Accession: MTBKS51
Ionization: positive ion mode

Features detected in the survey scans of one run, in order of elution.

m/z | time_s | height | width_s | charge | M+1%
158.962 | 789 | 5.4e1 | 7 | - | -
394.347 | 789 | 3.1e1 | 14 | - | -
396.340 | 790 | 5.0e1 | 5 | - | -
158.966 | 790 | 6.1e1 | 28 | - | -
468.380 | 790 | 4.2e1 | 6 | - | -
141.987 | 791 | 4.7e1 | 7 | - | -
408.351 | 791 | 3.1e1 | 8 | - | -
526.428 | 792 | 3.7e1 | 12 | - | -
572.448 | 794 | 3.2e1 | 7 | - | -
528.411 | 794 | 5.3e1 | 24 | 1 | 52
614.484 | 795 | 5.7e1 | 15 | - | -
113.016 | 795 | 3.8e1 | 44 | - | -
182.960 | 795 | 6.4e1 | 9 | - | -
570.449 | 795 | 5.0e1 | 4 | - | -
512.405 | 795 | 4.2e1 | 7 | - | -
182.966 | 796 | 8.3e1 | 14 | - | -
151.955 | 796 | 3.8e1 | 5 | - | -
526.418 | 797 | 4.5e1 | 4 | - | -
454.371 | 797 | 3.4e1 | 13 | - | -
408.359 | 797 | 3.1e1 | 9 | - | -
140.996 | 798 | 4.9e1 | 15 | - | -
485.377 | 802 | 3.1e1 | 4 | - | -
141.985 | 802 | 5.7e1 | 8 | - | -
526.427 | 802 | 4.4e1 | 8 | - | -
424.368 | 803 | 5.5e1 | 7 | - | -
512.408 | 803 | 4.1e1 | 12 | - | -
408.354 | 803 | 3.8e1 | 8 | - | -
542.425 | 805 | 3.4e1 | 19 | - | -
440.357 | 806 | 5.8e1 | 31 | - | -
482.402 | 806 | 4.2e1 | 9 | - | -
186.975 | 807 | 5.5e1 | 10 | - | -
329.157 | 807 | 3.3e1 | 3 | - | -
498.395 | 808 | 3.1e1 | 10 | - | -
468.383 | 808 | 4.6e1 | 13 | - | -
570.450 | 808 | 4.2e1 | 3 | - | -
223.987 | 809 | 5.3e1 | 12 | - | -
702.538 | 809 | 4.9e1 | 10 | - | -
151.953 | 809 | 4.1e1 | 11 | - | -
165.987 | 809 | 3.6e1 | 14 | - | -
790.581 | 809 | 3.4e1 | 6 | - | -
149.955 | 809 | 6.6e1 | 29 | - | -
115.966 | 809 | 4.5e1 | 35 | - | -
335.276 | 809 | 3.8e1 | 9 | - | -
329.161 | 809 | 3.7e1 | 5 | - | -
790.599 | 809 | 3.4e1 | 7 | - | -
143.961 | 810 | 5.9e1 | 17 | - | -
140.996 | 810 | 5.1e1 | 11 | - | -
454.371 | 810 | 4.4e1 | 9 | - | -
484.379 | 811 | 6.1e1 | 5 | - | -
396.340 | 811 | 4.7e1 | 10 | - | -
103.506 | 811 | 3.3e1 | 89 | - | -
614.471 | 811 | 5.1e1 | 3 | 1 | 48
658.504 | 811 | 5.0e1 | 7 | - | -
422.371 | 812 | 4.0e1 | 6 | - | -
380.324 | 812 | 3.5e1 | 5 | - | -
526.432 | 812 | 5.6e1 | 10 | - | -
436.392 | 812 | 3.1e1 | 4 | - | -
141.984 | 814 | 5.1e1 | 5 | - | -
153.954 | 815 | 3.7e1 | 24 | - | -
746.569 | 815 | 4.8e1 | 10 | - | -
186.980 | 816 | 6.1e1 | 9 | - | -
223.988 | 817 | 5.4e1 | 10 | - | -
422.372 | 817 | 4.3e1 | 8 | - | -
614.481 | 817 | 5.4e1 | 3 | 1 | 50
512.415 | 817 | 3.4e1 | 3 | - | -
878.648 | 817 | 3.3e1 | 9 | - | -
572.440 | 818 | 3.9e1 | 9 | - | -
410.357 | 818 | 6.2e1 | 8 | - | -
158.963 | 819 | 4.4e1 | 4 | - | -
140.996 | 819 | 5.6e1 | 24 | - | -
425.214 | 819 | 4.7e1 | 6 | - | -
403.231 | 820 | 8.3e1 | 15 | - | -
329.158 | 820 | 5.5e1 | 10 | - | -
672.526 | 820 | 3.3e1 | 7 | - | -
484.391 | 820 | 6.2e1 | 4 | - | -
141.986 | 820 | 5.4e1 | 12 | - | -
149.023 | 821 | 3.2e1 | 25 | - | -
468.377 | 821 | 3.9e1 | 8 | - | -
658.513 | 822 | 6.5e1 | 10 | - | -
422.378 | 822 | 4.4e1 | 8 | - | -
790.597 | 823 | 6.9e1 | 4 | - | -
482.407 | 823 | 4.4e1 | 3 | - | -
498.407 | 824 | 3.3e1 | 7 | - | -
149.952 | 824 | 6.3e1 | 7 | - | -
528.414 | 824 | 5.5e1 | 14 | - | -
243.883 | 824 | 3.6e1 | 6 | - | -
424.376 | 825 | 6.6e1 | 13 | - | -
366.317 | 826 | 3.2e1 | 7 | - | -
165.987 | 826 | 3.3e1 | 29 | - | -
440.364 | 828 | 6.9e1 | 8 | - | -
703.540 | 828 | 4.6e1 | 4 | - | -
556.431 | 828 | 4.4e1 | 8 | - | -
672.521 | 828 | 3.3e1 | 6 | - | -
394.344 | 828 | 3.1e1 | 3 | - | -
380.329 | 829 | 3.3e1 | 12 | - | -
484.384 | 829 | 7.0e1 | 44 | - | -
408.357 | 830 | 4.1e1 | 8 | - | -
615.493 | 830 | 3.8e1 | 6 | - | -
410.360 | 830 | 7.5e1 | 8 | - | -
438.388 | 830 | 6.9e1 | 16 | - | -
149.956 | 830 | 5.3e1 | 8 | - | -
572.445 | 830 | 4.3e1 | 13 | - | -
878.640 | 830 | 3.6e1 | 10 | - | -
454.374 | 831 | 4.7e1 | 15 | - | -
513.444 | 831 | 3.7e1 | 4 | - | -
571.466 | 831 | 3.6e1 | 8 | - | -
335.279 | 831 | 4.0e1 | 17 | - | -
422.371 | 831 | 3.9e1 | 6 | - | -
140.996 | 832 | 7.2e1 | 22 | - | -
834.618 | 832 | 5.9e1 | 29 | - | -
412.395 | 832 | 3.8e1 | 11 | - | -
158.962 | 832 | 3.7e1 | 10 | - | -
484.389 | 832 | 6.6e1 | 6 | - | -
790.591 | 833 | 8.2e1 | 24 | - | -
600.457 | 833 | 3.2e1 | 5 | - | -
440.359 | 834 | 6.2e1 | 5 | - | -
468.392 | 834 | 5.1e1 | 5 | - | -
158.965 | 834 | 3.7e1 | 4 | - | -
379.306 | 834 | 3.1e1 | 14 | - | -
436.389 | 835 | 4.8e1 | 15 | - | -
484.383 | 836 | 6.5e1 | 5 | - | -
659.519 | 836 | 4.3e1 | 19 | - | -
280.262 | 836 | 3.6e1 | 4 | - | -
496.427 | 836 | 4.1e1 | 4 | - | -
746.564 | 837 | 9.5e1 | 46 | - | -
115.966 | 837 | 4.6e1 | 21 | - | -
512.407 | 837 | 4.6e1 | 6 | - | -
584.469 | 837 | 3.5e1 | 5 | - | -
410.356 | 838 | 6.2e1 | 4 | - | -
791.591 | 838 | 3.9e1 | 32 | 1 | 48
396.337 | 838 | 3.6e1 | 3 | - | -
280.266 | 838 | 3.3e1 | 3 | - | -
448.387 | 838 | 3.3e1 | 4 | - | -
760.584 | 838 | 3.2e1 | 16 | - | -
703.544 | 839 | 5.3e1 | 27 | - | -
468.387 | 839 | 4.7e1 | 23 | - | -
434.377 | 839 | 3.1e1 | 9 | - | -
528.412 | 840 | 6.1e1 | 5 | - | -
440.356 | 840 | 5.3e1 | 4 | - | -
158.001 | 840 | 3.6e1 | 5 | - | -
878.635 | 840 | 3.4e1 | 7 | - | -
672.528 | 840 | 3.4e1 | 10 | - | -
747.567 | 840 | 5.1e1 | 31 | - | -
438.392 | 841 | 8.5e1 | 9 | - | -
462.408 | 841 | 3.7e1 | 18 | - | -
154.968 | 841 | 3.1e1 | 6 | - | -
145.955 | 842 | 3.3e1 | 13 | - | -
702.537 | 842 | 1.1e2 | 46 | 1 | 43
484.390 | 842 | 8.0e1 | 8 | - | -
335.275 | 842 | 4.6e1 | 8 | - | -
186.977 | 843 | 6.4e1 | 6 | - | -
426.409 | 843 | 4.1e1 | 7 | - | -
340.355 | 844 | 4.5e1 | 8 | - | -
556.449 | 844 | 3.1e1 | 3 | - | -
149.025 | 844 | 3.1e1 | 11 | - | -
223.989 | 845 | 6.7e1 | 9 | - | -
468.385 | 845 | 4.6e1 | 7 | - | -
571.470 | 845 | 5.3e1 | 5 | - | -
366.315 | 845 | 3.8e1 | 6 | - | -
443.340 | 846 | 4.3e1 | 11 | - | -
102.130 | 846 | 3.8e1 | 5 | - | -
422.376 | 846 | 3.7e1 | 17 | - | -
570.457 | 847 | 1.2e2 | 44 | - | -
615.488 | 847 | 6.2e1 | 27 | - | -
454.377 | 847 | 6.0e1 | 3 | - | -
540.442 | 847 | 4.7e1 | 14 | - | -
476.426 | 847 | 3.7e1 | 10 | - | -
628.507 | 847 | 3.2e1 | 3 | - | -
572.448 | 848 | 5.6e1 | 13 | - | -
512.413 | 848 | 5.1e1 | 18 | - | -
465.404 | 848 | 4.7e1 | 11 | - | -
396.339 | 848 | 4.2e1 | 4 | - | -
394.349 | 849 | 3.8e1 | 10 | - | -
380.332 | 849 | 3.2e1 | 8 | - | -
619.444 | 849 | 3.1e1 | 4 | - | -
149.954 | 849 | 6.3e1 | 45 | - | -
496.417 | 849 | 5.2e1 | 9 | - | -
436.391 | 849 | 4.6e1 | 19 | - | -
454.386 | 850 | 6.9e1 | 3 | - | -
662.236 | 850 | 3.8e1 | 4 | - | -
678.253 | 850 | 3.2e1 | 2 | - | -
450.407 | 850 | 5.6e1 | 9 | - | -
438.397 | 851 | 9.8e1 | 3 | - | -
509.406 | 851 | 3.1e1 | 15 | - | -
141.982 | 851 | 8.9e1 | 23 | - | -
450.413 | 851 | 4.4e1 | 4 | - | -
760.585 | 851 | 3.3e1 | 5 | - | -
730.566 | 851 | 3.3e1 | 8 | - | -
424.376 | 852 | 6.2e1 | 4 | - | -
356.385 | 852 | 5.6e1 | 4 | - | -
488.405 | 852 | 3.5e1 | 4 | - | -
703.547 | 852 | 4.6e1 | 4 | - | -
462.405 | 852 | 3.6e1 | 10 | - | -
452.412 | 853 | 9.0e1 | 4 | - | -
377.328 | 853 | 4.6e1 | 8 | - | -
438.391 | 853 | 9.1e1 | 14 | - | -
662.226 | 853 | 5.0e1 | 6 | - | -
142.991 | 853 | 3.1e1 | 12 | - | -
335.278 | 854 | 4.6e1 | 10 | - | -
468.384 | 854 | 4.1e1 | 4 | - | -
